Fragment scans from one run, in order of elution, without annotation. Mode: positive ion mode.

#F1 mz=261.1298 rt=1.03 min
ProductMz | Abund
115.005 | 13
132.102 | 28
143.105 | 17
173.977 | 15
184.147 | 18
192.987 | 15
207.134 | 14
242.080 | 14
243.129 | 16
261.131 | 100

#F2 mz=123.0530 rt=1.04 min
ProductMz | Abund
82.026 | 18
88.024 | 28
90.012 | 22
91.027 | 27
95.875 | 9
102.032 | 18
104.008 | 49
106.002 | 18
112.040 | 9
123.057 | 100

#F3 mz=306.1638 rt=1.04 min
ProductMz | Abund
132.101 | 88
175.064 | 87
185.983 | 58
213.978 | 53
225.110 | 100
228.123 | 86
261.064 | 53
264.176 | 57
289.085 | 52
306.160 | 90

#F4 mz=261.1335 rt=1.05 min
ProductMz | Abund
84.040 | 57
111.046 | 73
131.056 | 56
132.100 | 100
143.997 | 59
197.132 | 53
203.086 | 59
217.031 | 54
228.039 | 65
228.132 | 54

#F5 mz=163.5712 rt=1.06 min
ProductMz | Abund
123.055 | 30
137.056 | 27
141.057 | 62
143.019 | 35
143.036 | 33
143.060 | 28
150.061 | 27
152.063 | 100
160.047 | 29
161.071 | 50

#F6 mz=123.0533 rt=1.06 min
ProductMz | Abund
82.022 | 27
88.022 | 31
91.027 | 11
97.029 | 27
102.060 | 16
106.059 | 22
109.035 | 26
111.040 | 33
121.052 | 12
123.053 | 100

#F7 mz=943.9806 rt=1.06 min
ProductMz | Abund
188.127 | 72
208.146 | 67
228.120 | 100
359.817 | 63
421.100 | 69
525.309 | 63
564.433 | 64
604.649 | 65
663.114 | 71
810.588 | 72

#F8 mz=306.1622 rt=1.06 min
ProductMz | Abund
102.054 | 41
175.073 | 50
188.097 | 46
193.090 | 38
225.108 | 100
233.070 | 41
234.101 | 43
237.101 | 42
259.051 | 40
306.166 | 55

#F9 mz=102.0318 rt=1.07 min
ProductMz | Abund
79.016 | 89
79.038 | 18
82.024 | 25
83.047 | 25
84.961 | 23
88.022 | 100
90.868 | 23
91.022 | 21
97.029 | 67
100.023 | 24

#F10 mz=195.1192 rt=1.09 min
ProductMz | Abund
95.049 | 38
96.105 | 41
130.963 | 42
132.936 | 40
136.072 | 79
141.955 | 38
166.052 | 37
177.104 | 45
183.030 | 37
195.116 | 100

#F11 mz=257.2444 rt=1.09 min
ProductMz | Abund
89.056 | 33
101.057 | 49
140.980 | 60
199.022 | 31
205.036 | 32
215.085 | 32
239.032 | 44
239.144 | 57
246.152 | 61
257.248 | 100

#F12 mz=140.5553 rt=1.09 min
ProductMz | Abund
81.014 | 47
82.026 | 60
97.988 | 46
98.005 | 41
100.031 | 48
118.048 | 100
126.042 | 44
127.057 | 52
132.049 | 42
138.046 | 50

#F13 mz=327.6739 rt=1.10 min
ProductMz | Abund
183.062 | 20
183.093 | 40
188.129 | 42
220.873 | 20
225.111 | 100
257.736 | 20
271.064 | 20
286.280 | 22
291.047 | 26
327.676 | 42

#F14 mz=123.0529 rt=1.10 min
ProductMz | Abund
79.017 | 23
88.023 | 19
91.025 | 17
97.030 | 24
99.005 | 19
102.030 | 27
106.002 | 18
106.028 | 18
107.074 | 16
123.054 | 100

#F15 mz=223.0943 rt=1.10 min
ProductMz | Abund
120.084 | 43
135.011 | 61
164.047 | 47
166.088 | 46
167.036 | 42
180.954 | 44
181.067 | 58
183.090 | 47
211.061 | 50
223.096 | 100

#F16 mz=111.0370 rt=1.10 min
ProductMz | Abund
79.014 | 98
88.022 | 100
90.909 | 25
91.023 | 75
97.025 | 77
100.019 | 100
102.034 | 78

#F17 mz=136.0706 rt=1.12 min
ProductMz | Abund
81.069 | 13
97.992 | 28
106.037 | 23
119.048 | 17
126.040 | 24
133.057 | 22
136.073 | 100

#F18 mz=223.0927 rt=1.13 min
ProductMz | Abund
120.079 | 100
141.955 | 50
163.113 | 46
169.018 | 62
177.099 | 47
182.054 | 56
182.988 | 50
191.128 | 51
199.075 | 45
203.105 | 61

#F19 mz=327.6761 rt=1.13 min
ProductMz | Abund
95.051 | 29
98.060 | 26
225.112 | 100
232.092 | 27
235.101 | 36
246.099 | 34
285.278 | 61
295.344 | 27
299.119 | 27
311.182 | 34

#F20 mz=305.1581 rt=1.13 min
ProductMz | Abund
109.071 | 48
141.046 | 44
146.089 | 39
188.123 | 35
210.963 | 35
221.030 | 43
225.111 | 95
230.050 | 39
277.048 | 38
305.156 | 100

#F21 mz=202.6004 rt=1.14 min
ProductMz | Abund
86.096 | 65
102.058 | 71
128.059 | 67
147.058 | 76
152.069 | 100
170.105 | 81
176.971 | 67
177.104 | 87
180.035 | 82
188.072 | 63

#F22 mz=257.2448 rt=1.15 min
ProductMz | Abund
85.098 | 55
96.090 | 52
153.053 | 58
153.104 | 69
174.999 | 56
187.170 | 58
193.070 | 57
195.024 | 54
209.062 | 50
257.246 | 100

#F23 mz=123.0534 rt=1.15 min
ProductMz | Abund
79.017 | 24
88.020 | 32
91.033 | 28
93.011 | 26
97.026 | 25
100.033 | 25
102.032 | 23
111.025 | 26
114.023 | 25
123.053 | 100

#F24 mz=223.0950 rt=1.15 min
ProductMz | Abund
104.030 | 32
120.079 | 42
130.058 | 27
154.915 | 32
159.119 | 31
163.103 | 31
178.016 | 30
180.126 | 29
204.987 | 34
223.093 | 100

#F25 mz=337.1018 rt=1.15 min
ProductMz | Abund
181.102 | 37
183.097 | 36
184.106 | 44
203.018 | 37
220.084 | 39
263.083 | 40
288.010 | 36
290.111 | 44
315.041 | 36
337.102 | 100

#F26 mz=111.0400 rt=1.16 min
ProductMz | Abund
79.017 | 93
87.002 | 48
88.028 | 100
97.015 | 59
99.010 | 98
99.983 | 17
100.011 | 18
100.031 | 43
106.016 | 57
111.042 | 49

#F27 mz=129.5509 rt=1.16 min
ProductMz | Abund
95.086 | 79
102.088 | 92
105.065 | 89
110.975 | 83
111.004 | 42
111.046 | 89
118.051 | 99
118.109 | 21
127.056 | 100

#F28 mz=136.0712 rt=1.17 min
ProductMz | Abund
79.018 | 17
99.979 | 12
115.045 | 12
117.089 | 13
122.037 | 14
124.054 | 16
125.030 | 15
126.967 | 12
134.014 | 10
136.073 | 100

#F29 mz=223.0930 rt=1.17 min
ProductMz | Abund
120.077 | 45
135.013 | 33
141.053 | 35
143.114 | 41
167.095 | 34
181.089 | 31
182.116 | 38
183.091 | 34
193.084 | 32
223.095 | 100

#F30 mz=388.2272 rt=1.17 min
ProductMz | Abund
157.080 | 15
167.000 | 17
183.097 | 25
187.020 | 15
201.051 | 15
226.111 | 15
228.121 | 100
256.271 | 18
304.964 | 18
331.189 | 20

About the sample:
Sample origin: Homo sapiens
Instrument: maXis
Study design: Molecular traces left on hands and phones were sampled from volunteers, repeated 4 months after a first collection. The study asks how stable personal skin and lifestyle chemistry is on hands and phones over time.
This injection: material: hand skin swab; extract: ethanol-water (1:1); method: maXis Impact, ESI positive; time: 4 months after first collection (Time2)
Title: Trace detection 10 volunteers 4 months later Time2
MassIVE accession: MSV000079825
